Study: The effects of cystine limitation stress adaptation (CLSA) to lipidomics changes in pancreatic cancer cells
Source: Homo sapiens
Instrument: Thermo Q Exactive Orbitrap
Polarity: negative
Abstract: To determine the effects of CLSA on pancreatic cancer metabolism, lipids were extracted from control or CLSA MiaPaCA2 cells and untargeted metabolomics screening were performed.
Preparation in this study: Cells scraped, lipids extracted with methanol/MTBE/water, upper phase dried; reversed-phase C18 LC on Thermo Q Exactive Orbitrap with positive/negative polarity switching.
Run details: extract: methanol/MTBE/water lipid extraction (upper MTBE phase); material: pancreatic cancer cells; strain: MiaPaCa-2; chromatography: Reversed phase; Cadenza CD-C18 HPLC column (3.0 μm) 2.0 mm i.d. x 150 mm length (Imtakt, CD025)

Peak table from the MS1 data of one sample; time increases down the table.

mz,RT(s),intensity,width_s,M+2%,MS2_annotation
849.558,1208,1.7e6,8,-,
736.531,1208,1.5e6,10,-,
201.149,1208,6.2e5,10,-,
800.550,1208,6.0e5,7,-,
673.486,1209,2.7e6,14,-,C37H71O8P [M-H]-
872.569,1209,1.6e6,16,-,
803.851,1209,1.4e6,11,-,
719.491,1209,6.1e5,21,-,
748.534,1211,2.2e6,7,-,C43H76NO7P [M-H]-
762.547,1211,1.5e6,9,-,
761.539,1211,8.4e5,9,-,
856.613,1213,7.2e6,15,15,
726.546,1213,9.2e5,14,-,
778.566,1215,1.9e8,10,12,
774.534,1215,3.7e6,11,-,
647.468,1215,1.4e6,14,-,
838.604,1215,6.7e5,11,-,
1096.707,1215,5.8e5,9,-,
700.533,1217,7.3e6,9,9,
846.555,1217,1.5e6,11,-,
581.528,1219,1.2e7,10,8,
913.586,1219,8.0e6,10,18,PI 40:4; C49H87O13P [M-H]-
724.533,1219,5.5e6,10,-,
776.587,1219,4.0e6,9,-,
738.548,1219,3.1e6,13,-,
764.565,1219,1.9e6,13,-,
822.570,1219,8.8e5,10,-,
750.575,1222,6.3e6,9,-,
736.532,1222,4.2e6,12,-,
866.635,1222,1.9e6,12,-,
746.535,1222,1.0e6,15,-,
934.653,1225,3.8e6,11,-,
734.375,1225,2.0e6,11,-,
810.532,1225,9.1e5,17,-,
775.602,1228,1.9e7,13,-,C42H84N2O8P-
887.571,1228,7.5e6,12,-,PI 38:3; C47H85O13P [M-H]-
766.545,1230,1.3e8,11,13,
742.543,1230,1.3e8,17,12,
792.559,1230,2.7e7,11,16,PE 40:5; C45H80NO8P [M-H]-
838.567,1230,9.2e6,9,16,
584.527,1230,5.4e6,11,-,
834.530,1230,8.0e5,11,-,
840.619,1232,8.6e6,10,14,
864.619,1232,1.9e6,13,-,
686.517,1234,1.1e6,13,-,C38H74NO7P [M-H]-
716.527,1236,2.2e8,9,11,
889.585,1236,2.2e6,19,-,
784.516,1236,2.0e6,12,-,
726.548,1238,5.1e6,19,15,
774.550,1242,1.7e7,11,25,C45H78NO7P [M-H]-
690.512,1242,1.1e7,11,11,PE 32:0; C37H74NO8P [M-H]-
792.583,1242,5.7e6,11,-,
764.565,1242,3.4e6,11,-,
908.645,1242,9.6e5,13,-,
867.638,1242,8.2e5,11,-,
714.548,1242,7.7e5,11,-,
750.550,1244,4.2e7,11,-,
738.548,1244,4.7e6,11,-,
814.602,1244,3.1e6,15,-,
853.651,1244,7.1e5,11,-,
844.614,1247,1.4e7,11,15,
856.614,1247,6.8e6,14,16,
772.600,1247,5.2e6,11,-,
814.565,1247,3.8e6,14,15,C44H81NO10P-
882.629,1247,3.2e6,15,15,
838.604,1247,2.0e6,11,-,
901.587,1247,1.4e6,11,-,PI 39:3; C48H87O13P [M-H]-
780.558,1247,8.1e5,21,-,
818.596,1250,2.2e7,20,15,
778.581,1250,1.4e7,12,11,
741.324,1250,5.4e6,12,-,
596.527,1250,4.3e6,12,-,
584.527,1250,3.1e6,12,-,
688.533,1250,2.9e6,12,-,C38H75NO7P-
724.334,1250,2.1e6,12,-,
724.533,1250,2.0e6,12,-,
231.932,1250,1.0e6,17,-,
173.046,1250,7.6e5,14,-,
742.543,1253,4.2e7,12,13,
863.572,1253,3.7e7,15,15,
788.586,1253,1.4e7,12,-,
810.531,1253,7.2e5,14,-,
775.555,1259,2.3e7,11,-,
816.617,1259,1.1e7,15,-,
837.557,1259,8.8e6,11,13,
568.532,1259,1.1e6,9,-,
870.629,1259,7.0e5,11,-,
752.566,1261,8.8e7,10,13,
776.563,1261,2.4e7,13,-,
889.587,1261,6.1e6,13,15,C47H87O13P [M-H]-
820.552,1261,9.7e5,18,-,
762.571,1262,1.3e7,12,-,
731.547,1262,9.0e5,17,-,
856.538,1262,5.8e5,15,-,
788.550,1264,7.9e7,14,12,
840.619,1266,9.1e6,10,16,
866.635,1266,2.1e6,12,18,
792.580,1268,3.8e6,9,43,
821.599,1268,7.4e5,27,-,
777.618,1268,6.8e5,10,-,
790.602,1270,8.5e7,17,12,
762.535,1270,3.8e6,10,-,
779.585,1270,1.8e6,12,-,
858.590,1270,1.7e6,12,-,
882.629,1271,2.0e6,12,-,
814.565,1271,1.8e6,10,15,
749.540,1271,7.2e5,10,-,
802.566,1271,6.5e5,12,-,
768.560,1274,1.9e7,12,13,C43H80NO8P [M-H]-
756.561,1274,6.8e6,14,14,
750.550,1275,4.2e7,10,-,
726.548,1275,9.7e6,15,-,
777.568,1275,6.6e6,10,-,
818.537,1275,5.9e5,10,-,
764.587,1278,1.0e8,11,12,
832.573,1280,1.9e6,11,-,
780.559,1280,7.9e5,11,-,
856.614,1280,7.4e5,12,-,C46H86NO8P [M+HCOO]-
700.533,1282,5.2e7,12,-,
730.543,1285,2.0e7,13,11,C40H78NO8P [M-H]-
768.523,1285,1.1e6,12,-,
728.564,1288,1.4e7,16,9,
752.566,1293,4.9e7,11,13,
778.581,1293,2.7e7,11,14,
674.517,1293,3.8e6,11,-,C37H74NO7P [M-H]-
740.564,1293,1.2e6,14,-,
820.552,1293,1.1e6,11,-,
915.603,1293,8.7e5,14,-,C49H89O13P [M-H]-
704.527,1293,7.2e5,15,-,
858.630,1296,2.3e7,15,17,
794.576,1296,2.2e7,13,14,
828.581,1296,8.9e5,13,-,
1176.766,1299,6.4e5,24,-,
702.548,1300,6.6e7,16,11,C39H78NO7P [M-H]-
770.537,1300,1.4e6,13,-,
610.545,1306,1.8e7,11,10,
768.560,1306,5.1e6,11,-,PE 38:3; C43H80NO8P [M-H]-
778.606,1306,1.6e6,11,-,
884.644,1306,1.1e6,18,16,
988.701,1306,7.1e5,13,-,
832.612,1309,9.3e7,15,15,
676.533,1309,6.2e6,11,11,
829.649,1309,2.8e6,16,14,SM 40:2;O2; C45H89N2O6P [M+HCOO]-
820.591,1309,2.0e6,13,20,C47H83NO8P-
802.566,1309,1.1e6,18,-,
868.650,1311,2.9e6,13,19,
900.601,1311,2.0e6,18,19,
766.581,1311,1.9e6,13,-,
842.635,1311,1.7e6,16,-,
714.549,1311,7.8e5,16,-,C40H78NO7P [M-H]-
1014.716,1316,1.5e6,24,22,
806.597,1319,4.8e7,13,13,
729.568,1319,1.7e6,24,-,
770.576,1321,1.9e7,13,13,
855.666,1321,8.6e6,24,16,C48H92N2O8P-
752.566,1321,3.3e6,14,-,
778.580,1321,2.8e6,14,-,
874.585,1321,1.3e6,13,-,
838.566,1321,5.9e5,14,-,
804.619,1323,1.8e6,24,-,
755.585,1323,1.4e6,11,-,
774.570,1323,9.1e5,15,-,
762.408,1327,2.9e6,12,-,
794.576,1327,1.7e6,12,-,
716.564,1327,1.2e6,18,-,C40H80NO7P [M-H]-
1261.819,1330,4.4e6,13,32,
626.551,1330,1.6e6,13,-,
962.686,1330,9.2e5,13,-,
782.575,1330,9.1e5,12,-,
826.645,1330,7.5e5,13,-,
609.561,1333,2.0e7,12,9,
803.634,1333,2.5e6,15,-,SM 38:1;O2; C43H87N2O6P [M+HCOO]-
829.648,1333,1.8e6,15,-,
796.591,1333,1.2e6,21,15,
812.547,1336,3.7e6,17,12,
744.628,1336,1.5e6,14,-,
714.548,1336,1.3e6,18,-,C40H78NO7P [M-H]-
868.650,1336,1.1e6,15,-,
744.614,1336,9.8e5,14,-,
745.214,1336,6.5e5,14,-,
744.558,1339,2.1e8,14,13,
780.596,1342,7.4e6,11,11,
754.581,1342,6.4e6,11,14,
842.599,1342,3.9e6,15,14,
891.603,1342,1.6e6,15,16,
852.664,1342,1.5e6,21,16,
802.581,1342,7.7e5,11,-,
718.543,1344,8.3e6,12,12,
778.581,1344,7.3e6,12,-,C45H81NO7P-
872.645,1344,1.0e6,15,-,
612.561,1344,9.2e5,12,-,
820.612,1344,8.1e5,15,67,
716.564,1351,3.1e6,16,-,
1235.804,1351,7.4e5,13,-,
769.357,1354,6.7e6,13,9,
800.631,1354,1.9e6,13,-,
145.052,1354,1.9e6,450,-,
846.630,1354,1.6e6,23,29,C46H89NO10P-
173.046,1354,1.4e6,20,-,
665.539,1354,1.2e6,13,-,
